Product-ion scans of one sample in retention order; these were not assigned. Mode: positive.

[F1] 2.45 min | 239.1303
105.030: 16
126.051: 18
141.091: 15
163.030: 18
163.076: 100
168.105: 11
170.086: 11
183.102: 14
221.092: 16
239.129: 53

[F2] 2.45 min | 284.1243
96.045: 25
134.035: 21
172.056: 30
189.091: 29
189.165: 38
196.081: 23
206.998: 25
225.082: 25
237.114: 32
265.141: 100

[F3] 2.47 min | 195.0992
105.034: 11
135.011: 9
136.082: 10
137.054: 10
148.075: 10
178.058: 9
179.035: 8
179.098: 13
179.128: 12
195.098: 100

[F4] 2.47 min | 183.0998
101.061: 10
119.090: 10
121.067: 7
121.093: 9
123.087: 11
149.060: 8
155.110: 7
159.958: 17
165.090: 27
183.098: 100

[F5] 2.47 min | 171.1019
91.054: 15
109.100: 23
135.121: 22
141.065: 19
150.084: 26
152.058: 21
155.119: 19
158.067: 36
162.009: 16
171.099: 100

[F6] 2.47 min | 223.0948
107.091: 6
121.100: 11
163.087: 10
195.108: 8
197.006: 10
205.117: 8
206.086: 11
206.126: 7
215.004: 7
223.095: 100

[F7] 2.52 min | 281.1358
108.049: 7
111.082: 6
121.061: 6
153.124: 6
262.103: 6
265.097: 10
265.121: 13
265.147: 25
268.060: 6
281.135: 100

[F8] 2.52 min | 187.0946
95.089: 82
123.092: 59
125.099: 73
133.053: 56
141.095: 100
151.057: 74
170.105: 65
170.126: 83
171.121: 57
179.036: 77

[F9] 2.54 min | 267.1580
158.009: 11
195.045: 10
207.144: 9
214.169: 9
245.057: 10
249.107: 8
250.148: 7
265.153: 7
265.250: 14
267.155: 100

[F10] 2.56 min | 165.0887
105.014: 19
105.032: 28
136.072: 17
143.995: 21
146.027: 15
147.084: 17
165.087: 100

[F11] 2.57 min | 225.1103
99.041: 5
107.088: 5
123.116: 6
125.099: 5
143.094: 6
143.958: 8
151.118: 6
164.064: 8
207.106: 9
225.112: 100

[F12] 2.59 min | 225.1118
105.069: 20
119.090: 16
123.079: 15
143.104: 14
144.093: 16
163.080: 14
206.065: 21
207.114: 17
209.098: 23
225.110: 100

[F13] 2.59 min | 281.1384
90.046: 9
117.041: 10
125.096: 9
149.055: 10
171.125: 11
221.120: 9
223.098: 9
265.138: 30
279.126: 12
281.139: 100

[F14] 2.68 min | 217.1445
104.066: 12
105.027: 13
125.078: 12
125.097: 13
139.078: 19
142.100: 12
152.073: 10
179.000: 14
201.112: 25
217.144: 100

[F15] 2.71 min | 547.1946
181.035: 3
233.078: 14
261.112: 6
295.157: 3
305.140: 4
337.053: 13
337.105: 100
338.070: 4
338.108: 20
339.074: 4

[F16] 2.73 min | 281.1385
127.020: 40
129.089: 61
169.085: 39
229.127: 47
240.155: 46
251.125: 67
265.147: 82
265.237: 74
279.131: 100
279.200: 52

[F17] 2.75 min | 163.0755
105.034: 36
106.045: 7
107.056: 7
163.078: 100

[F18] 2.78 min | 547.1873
129.053: 3
233.080: 13
267.126: 3
277.128: 4
281.134: 6
307.147: 5
337.104: 100
338.109: 22
401.159: 3
545.204: 4

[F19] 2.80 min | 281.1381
95.053: 10
111.121: 11
156.146: 10
163.077: 9
213.194: 12
222.072: 10
229.160: 10
245.230: 9
265.145: 24
281.138: 100

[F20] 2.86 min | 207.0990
95.091: 73
105.033: 100
105.068: 77
107.092: 68
109.030: 73
119.083: 83
138.999: 82
143.055: 84
149.038: 66
149.138: 70

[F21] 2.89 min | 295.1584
125.061: 15
151.046: 12
155.101: 17
169.040: 13
237.023: 12
252.123: 12
259.165: 11
267.072: 15
293.119: 11
295.158: 100

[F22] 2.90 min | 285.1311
99.032: 19
112.089: 26
240.041: 18
248.070: 23
249.185: 18
267.004: 20
267.134: 19
283.152: 39
283.213: 20
285.131: 100

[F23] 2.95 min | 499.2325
181.054: 5
185.109: 5
267.155: 27
268.155: 7
325.061: 6
327.082: 5
337.102: 100
338.112: 16
339.098: 5
403.061: 5

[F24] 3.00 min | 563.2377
227.057: 21
264.101: 20
285.122: 24
301.090: 56
319.092: 52
320.120: 28
337.099: 100
365.120: 22
366.132: 19
563.233: 73

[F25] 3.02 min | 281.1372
99.033: 68
203.062: 48
209.073: 31
227.096: 39
227.128: 29
245.138: 70
260.140: 34
263.128: 45
265.152: 33
281.135: 100

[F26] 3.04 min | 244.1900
101.067: 27
161.097: 24
167.108: 24
179.144: 18
180.178: 27
183.141: 23
198.181: 100
199.195: 38
207.138: 45
227.113: 29

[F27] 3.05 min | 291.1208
98.991: 7
101.098: 6
185.090: 6
193.155: 8
204.139: 6
255.175: 5
275.158: 7
289.100: 8
289.130: 6
291.122: 100

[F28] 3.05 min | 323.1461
105.031: 14
111.043: 14
149.088: 12
179.109: 14
199.066: 15
206.090: 16
207.135: 12
237.090: 13
321.129: 46
323.149: 100

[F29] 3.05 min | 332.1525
137.031: 10
149.060: 100
154.056: 8
161.051: 10
171.004: 10
215.064: 10
246.033: 9
310.087: 9
311.081: 13
330.185: 10

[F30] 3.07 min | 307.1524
120.039: 4
149.101: 4
216.054: 4
261.109: 3
263.065: 4
269.146: 4
291.138: 4
291.196: 5
305.142: 13
307.155: 100

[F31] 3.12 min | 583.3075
265.143: 7
267.125: 8
267.158: 16
268.157: 3
337.111: 11
393.191: 3
395.100: 3
395.204: 100
396.213: 11
397.209: 4

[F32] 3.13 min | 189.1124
97.102: 8
99.061: 10
99.076: 23
125.103: 16
143.103: 5
153.096: 7
171.030: 6
171.105: 35
175.026: 5
189.109: 100

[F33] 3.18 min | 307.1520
109.069: 5
163.075: 4
219.056: 5
265.132: 5
273.118: 5
289.150: 8
291.061: 4
291.136: 30
305.130: 5
307.151: 100

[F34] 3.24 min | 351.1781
85.033: 6
125.096: 5
195.089: 5
203.139: 5
241.043: 5
278.235: 6
349.080: 6
349.160: 11
349.206: 8
351.178: 100

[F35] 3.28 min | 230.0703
105.033: 100
106.039: 24
149.063: 40
150.064: 40
160.991: 44
179.003: 26
197.011: 47
207.048: 18
215.023: 58
230.070: 55

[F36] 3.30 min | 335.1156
105.034: 53
149.058: 19
160.987: 21
207.055: 25
225.062: 14
230.072: 100
249.044: 20
267.053: 29
285.067: 20
295.051: 14

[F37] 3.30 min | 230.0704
105.034: 100
149.056: 23
160.981: 23
161.001: 27
179.005: 21
197.006: 17
197.972: 16
212.093: 20
213.106: 25
215.021: 44

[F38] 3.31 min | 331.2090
105.035: 9
149.032: 7
149.058: 21
255.123: 5
261.105: 4
275.198: 4
279.158: 4
294.155: 4
329.191: 9
331.209: 100

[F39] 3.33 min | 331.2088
105.027: 13
119.087: 8
129.060: 8
149.059: 52
173.114: 9
233.092: 9
295.196: 9
329.134: 12
329.208: 22
331.205: 100

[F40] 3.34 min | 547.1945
233.080: 16
337.105: 100
337.152: 3
338.108: 14
339.102: 2
339.122: 2

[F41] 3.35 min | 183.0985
125.052: 96
127.076: 85
137.092: 93
137.127: 100
155.106: 58
159.972: 68
160.978: 57
164.113: 48
165.120: 34
179.085: 48

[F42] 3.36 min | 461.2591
89.061: 99
133.078: 55
177.118: 52
233.070: 76
249.122: 55
249.139: 45
250.145: 52
251.111: 48
251.152: 100
261.114: 47

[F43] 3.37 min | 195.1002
128.058: 5
150.057: 13
151.105: 8
161.061: 12
170.976: 9
195.097: 100

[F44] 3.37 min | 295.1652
121.044: 13
153.090: 12
211.123: 17
215.022: 15
259.157: 18
277.145: 77
278.160: 34
279.187: 13
293.138: 12
295.162: 100

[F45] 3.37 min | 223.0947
99.080: 6
103.023: 6
105.037: 6
121.026: 7
125.096: 6
147.085: 6
159.120: 9
161.016: 6
221.064: 5
223.093: 100

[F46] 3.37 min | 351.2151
167.070: 10
171.070: 8
187.137: 7
235.094: 28
293.147: 8
333.210: 11
334.205: 10
349.150: 16
349.200: 18
351.211: 100

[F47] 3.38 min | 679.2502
336.175: 6
336.199: 4
337.039: 7
337.104: 59
338.107: 6
365.131: 100
365.198: 5
366.137: 27
367.141: 5
367.196: 4

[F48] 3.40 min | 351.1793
148.091: 33
180.025: 32
235.095: 100
236.102: 58
293.143: 85
307.150: 39
333.170: 39
333.195: 37
349.172: 70
349.200: 93

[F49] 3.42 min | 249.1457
129.053: 9
142.085: 10
169.157: 8
196.990: 8
209.070: 13
214.985: 10
226.052: 11
230.123: 10
243.045: 9
249.145: 100

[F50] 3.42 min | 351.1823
111.081: 5
233.076: 5
235.094: 24
236.102: 5
293.134: 5
307.132: 7
333.192: 6
349.140: 14
349.182: 7
351.182: 100

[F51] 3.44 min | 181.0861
105.031: 100
111.086: 27
113.965: 16
115.998: 27
121.060: 19
123.044: 45
124.012: 14
135.122: 22
157.967: 7
165.091: 20

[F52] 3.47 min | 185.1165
95.022: 14
99.080: 12
123.122: 11
125.096: 16
139.051: 12
160.964: 16
163.021: 13
167.097: 19
170.991: 17
185.115: 100

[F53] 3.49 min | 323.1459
125.058: 53
178.073: 49
178.970: 50
201.093: 50
261.012: 50
263.120: 56
277.213: 53
317.087: 57
321.150: 64
321.169: 100

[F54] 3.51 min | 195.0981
123.113: 7
125.064: 8
149.064: 9
163.041: 12
172.977: 7
177.129: 13
179.123: 6
195.097: 100

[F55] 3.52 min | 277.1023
95.085: 57
129.051: 85
178.153: 61
201.155: 61
230.121: 53
235.079: 69
235.140: 100
258.115: 51
259.154: 52
260.122: 75

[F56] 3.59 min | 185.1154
85.028: 14
97.092: 10
103.035: 9
105.030: 11
125.087: 9
127.094: 12
149.069: 9
155.053: 9
167.099: 9
185.115: 100

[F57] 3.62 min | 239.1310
99.043: 36
105.030: 40
141.150: 17
149.061: 16
163.072: 100
164.058: 16
164.080: 28
221.150: 16
233.105: 21
239.132: 22

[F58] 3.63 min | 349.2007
95.089: 6
164.990: 5
189.116: 5
205.081: 6
211.141: 6
311.228: 7
313.199: 5
347.152: 6
347.188: 10
349.200: 100

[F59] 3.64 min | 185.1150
99.069: 10
137.095: 10
139.116: 10
156.134: 9
163.111: 7
167.113: 6
169.129: 12
181.129: 9
185.115: 100

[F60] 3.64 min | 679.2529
261.147: 3
337.108: 54
338.111: 10
339.108: 3
363.172: 5
365.136: 100
365.195: 4
366.146: 19
367.139: 10
367.215: 4

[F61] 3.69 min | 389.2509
227.124: 4
245.097: 4
273.173: 4
337.117: 5
338.118: 5
359.203: 4
370.137: 7
373.178: 7
387.092: 5
389.252: 100

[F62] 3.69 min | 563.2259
247.104: 6
249.105: 9
249.142: 6
275.132: 6
337.017: 6
337.106: 100
338.112: 17
365.137: 11
519.231: 5
561.198: 6

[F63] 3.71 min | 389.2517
189.071: 45
217.081: 100
233.070: 52
233.088: 47
305.098: 49
337.105: 75
369.138: 82
387.117: 57
387.177: 49
387.227: 89

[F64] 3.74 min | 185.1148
86.035: 15
111.084: 14
121.092: 13
126.090: 13
129.000: 11
163.116: 41
167.096: 26
167.147: 26
181.133: 13
185.115: 100

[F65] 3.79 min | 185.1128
115.036: 8
124.045: 10
139.115: 11
149.987: 3
163.109: 36
167.099: 8
185.116: 100

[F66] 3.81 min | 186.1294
145.109: 57
149.088: 28
161.002: 27
163.081: 26
163.112: 100
167.100: 28
169.108: 41
169.130: 31
181.074: 30
181.126: 50

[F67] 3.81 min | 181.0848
105.035: 12
135.076: 8
136.068: 7
137.137: 7
155.101: 8
157.022: 8
162.098: 10
165.090: 8
177.984: 9
181.083: 100

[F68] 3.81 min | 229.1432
81.075: 64
105.036: 80
111.062: 66
119.088: 60
142.060: 45
149.053: 50
173.098: 68
189.142: 44
211.100: 57
211.120: 100

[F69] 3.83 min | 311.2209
165.130: 37
189.129: 27
193.159: 34
209.121: 29
211.163: 54
277.176: 31
293.208: 100
295.161: 41
295.189: 51
309.130: 28

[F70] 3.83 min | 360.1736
90.036: 25
146.101: 20
163.076: 100
164.067: 21
165.083: 22
194.079: 23
229.166: 20
233.167: 20
257.075: 21
358.150: 25

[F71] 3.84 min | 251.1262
151.070: 79
170.041: 100
209.141: 79
225.181: 76
229.087: 71
232.181: 98
233.156: 76
239.037: 67
239.140: 77
245.107: 94

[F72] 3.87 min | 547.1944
133.091: 2
233.079: 15
307.156: 2
335.193: 4
337.047: 6
337.105: 100
338.050: 3
338.109: 12
365.114: 2
371.228: 2

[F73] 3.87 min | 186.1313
83.048: 46
97.100: 39
105.062: 49
107.080: 79
125.058: 75
125.091: 52
146.107: 55
153.054: 39
163.109: 68
164.117: 100

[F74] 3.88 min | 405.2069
199.096: 50
213.118: 56
217.109: 37
217.140: 29
227.131: 55
245.135: 28
369.195: 29
387.161: 35
387.196: 100
403.256: 24

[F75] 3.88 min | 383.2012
125.097: 53
165.089: 46
239.085: 53
259.132: 79
278.202: 49
313.155: 45
323.052: 100
331.184: 54
381.185: 100
381.221: 79

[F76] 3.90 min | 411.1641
149.097: 4
179.139: 4
239.135: 4
291.111: 8
351.137: 21
352.146: 5
393.226: 4
409.190: 7
409.234: 8
411.159: 100

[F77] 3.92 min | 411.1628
150.097: 8
165.097: 8
185.125: 7
193.080: 7
291.115: 10
351.152: 14
393.255: 7
409.211: 25
409.260: 16
411.166: 100

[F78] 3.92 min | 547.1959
233.079: 13
252.126: 6
261.108: 6
263.063: 5
263.118: 4
307.152: 12
337.105: 100
338.029: 5
338.108: 31
339.125: 6

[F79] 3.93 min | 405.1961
163.075: 43
227.127: 50
231.133: 46
234.076: 33
243.092: 34
249.108: 100
373.233: 45
385.213: 35
403.183: 56
403.220: 43

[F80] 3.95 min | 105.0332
105.031: 100
105.069: 10

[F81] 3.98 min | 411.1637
149.094: 6
159.072: 5
159.116: 6
291.115: 5
351.139: 16
375.263: 5
409.122: 6
409.213: 16
409.248: 9
411.161: 100

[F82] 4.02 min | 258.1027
105.032: 78
160.991: 34
163.074: 100
164.060: 44
164.081: 34
191.052: 25
197.014: 64
215.021: 50
240.123: 26
258.100: 94

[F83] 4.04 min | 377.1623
105.032: 31
160.993: 21
179.001: 19
209.064: 10
215.032: 11
258.099: 100
259.103: 11
295.082: 32
313.097: 13
375.204: 10

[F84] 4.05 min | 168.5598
105.036: 100
106.033: 15
109.097: 25
111.048: 9
123.039: 18
133.019: 30
151.105: 13

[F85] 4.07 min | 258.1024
85.101: 17
105.033: 35
163.073: 64
164.079: 57
178.989: 27
197.014: 100
206.091: 19
215.022: 96
239.132: 29
258.105: 100

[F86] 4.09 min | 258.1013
105.033: 34
160.994: 35
163.074: 46
164.081: 44
178.996: 18
197.009: 23
215.023: 100
239.126: 11
240.133: 27
258.105: 17

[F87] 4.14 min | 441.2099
181.108: 39
189.099: 26
233.057: 40
233.084: 100
261.108: 96
262.117: 33
293.174: 30
371.224: 27
439.210: 34
439.243: 38

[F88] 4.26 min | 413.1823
105.073: 38
125.097: 100
149.060: 98
189.113: 66
193.074: 42
261.082: 43
295.164: 42
355.176: 43
411.162: 69
411.228: 82

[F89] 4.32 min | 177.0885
117.051: 6
177.088: 100

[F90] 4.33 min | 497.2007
121.068: 5
259.096: 13
261.109: 100
262.117: 8
317.138: 8
377.162: 5
437.177: 10
495.216: 6
495.260: 5
497.200: 67

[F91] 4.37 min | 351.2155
93.066: 18
149.092: 21
172.094: 20
177.127: 17
192.120: 18
196.092: 16
252.125: 17
313.207: 16
333.209: 28
349.204: 100

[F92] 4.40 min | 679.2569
162.102: 4
171.077: 4
335.186: 5
337.106: 71
338.103: 18
349.198: 7
351.212: 11
365.134: 100
366.137: 19
367.146: 5

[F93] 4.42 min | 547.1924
81.022: 4
163.069: 5
233.084: 11
234.076: 5
261.112: 6
336.173: 5
337.105: 100
338.107: 25
339.109: 5
544.263: 3

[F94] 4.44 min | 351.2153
161.007: 4
163.068: 3
190.105: 3
193.164: 3
246.173: 3
291.124: 3
334.203: 3
335.183: 4
349.204: 13
351.210: 100

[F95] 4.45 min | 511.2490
183.077: 21
201.140: 21
233.081: 29
261.108: 26
294.138: 27
315.095: 22
325.155: 24
475.318: 33
477.246: 25
511.256: 100

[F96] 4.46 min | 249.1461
122.096: 10
123.110: 12
125.096: 16
172.116: 11
176.055: 10
189.087: 11
191.139: 9
197.017: 12
215.018: 16
249.148: 100

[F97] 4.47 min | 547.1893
233.066: 12
234.075: 5
261.115: 6
307.155: 6
336.362: 3
337.031: 8
337.102: 100
338.105: 19
351.202: 3
545.322: 4

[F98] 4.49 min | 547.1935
233.080: 12
234.085: 5
261.108: 5
335.182: 5
337.025: 5
337.107: 100
338.106: 24
502.030: 3
511.188: 3
545.278: 4

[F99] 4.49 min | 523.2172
215.016: 8
261.109: 8
267.157: 10
403.179: 11
463.197: 21
464.203: 11
503.198: 9
520.327: 8
521.243: 16
523.215: 100

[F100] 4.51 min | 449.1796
203.123: 5
227.131: 9
241.143: 6
245.140: 8
259.154: 10
261.111: 4
333.093: 11
429.245: 10
447.277: 5
449.174: 100

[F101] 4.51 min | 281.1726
105.032: 11
111.021: 9
176.145: 13
178.065: 13
207.082: 14
211.069: 14
263.235: 9
265.138: 9
279.180: 10
281.173: 100

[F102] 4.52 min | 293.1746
91.055: 16
123.043: 14
125.054: 19
127.077: 15
151.078: 15
178.995: 21
187.110: 15
197.084: 19
276.208: 22
293.179: 100

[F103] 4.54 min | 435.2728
189.111: 6
293.172: 6
297.201: 6
337.127: 7
415.231: 11
416.212: 6
417.211: 6
433.221: 24
433.266: 17
435.270: 100

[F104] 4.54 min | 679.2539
337.033: 4
337.105: 67
338.085: 7
338.111: 8
363.187: 3
363.218: 4
365.135: 100
366.140: 24
367.141: 5
677.363: 3

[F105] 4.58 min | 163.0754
89.059: 7
105.035: 40
106.033: 6
157.838: 4
163.073: 100

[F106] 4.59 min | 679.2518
177.093: 5
337.105: 60
337.198: 6
338.088: 7
351.124: 5
353.097: 66
365.029: 4
365.135: 100
366.140: 30
373.203: 5

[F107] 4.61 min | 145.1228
89.062: 100
103.074: 90
110.102: 29
126.106: 23

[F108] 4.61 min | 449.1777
149.062: 36
233.069: 11
261.111: 11
327.124: 14
429.242: 11
447.152: 12
447.179: 12
447.236: 27
447.270: 15
449.174: 100

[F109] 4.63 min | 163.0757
105.012: 20
105.037: 31
107.075: 15
121.025: 13
163.079: 100

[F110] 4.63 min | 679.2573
175.111: 4
334.202: 3
337.104: 47
338.110: 7
353.229: 4
365.136: 100
365.228: 5
366.139: 22
367.148: 5
401.248: 4

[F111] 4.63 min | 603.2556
245.133: 5
261.038: 7
261.111: 17
262.105: 6
337.104: 6
353.088: 5
365.072: 7
365.134: 100
366.132: 16
401.221: 5

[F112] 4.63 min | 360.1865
99.039: 18
149.061: 17
163.076: 100
164.071: 26
188.106: 17
197.116: 18
223.140: 27
228.168: 19
245.151: 17
323.188: 24

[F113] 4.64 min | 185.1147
95.071: 10
99.029: 20
143.933: 3
166.128: 18
167.105: 10
168.015: 9
170.071: 15
181.948: 14
185.112: 100

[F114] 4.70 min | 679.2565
243.097: 3
337.033: 3
337.106: 70
338.109: 8
347.166: 4
351.201: 4
353.101: 10
365.138: 100
366.139: 24
367.144: 6

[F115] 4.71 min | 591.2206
261.110: 68
288.171: 35
337.036: 35
337.082: 31
337.099: 34
338.098: 28
353.100: 100
353.194: 60
354.112: 31
589.304: 27

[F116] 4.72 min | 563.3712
227.125: 9
233.072: 6
261.113: 8
337.104: 20
351.182: 6
353.097: 7
353.141: 7
561.284: 6
561.331: 10
563.372: 100

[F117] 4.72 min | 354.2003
93.068: 21
149.064: 23
165.130: 30
167.146: 25
209.155: 26
230.135: 23
301.182: 21
317.181: 32
335.162: 23
354.200: 100

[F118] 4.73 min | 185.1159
105.077: 10
115.024: 10
125.061: 11
151.076: 10
167.132: 7
185.114: 100

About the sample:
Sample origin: Homo sapiens
Instrument: maXis
This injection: extract: 80% methanol; treatment: decomposition of donor body outdoors; method: reverse phase C18, positive ESI, maXis II; clinical group: deceased; material: skin swab
Data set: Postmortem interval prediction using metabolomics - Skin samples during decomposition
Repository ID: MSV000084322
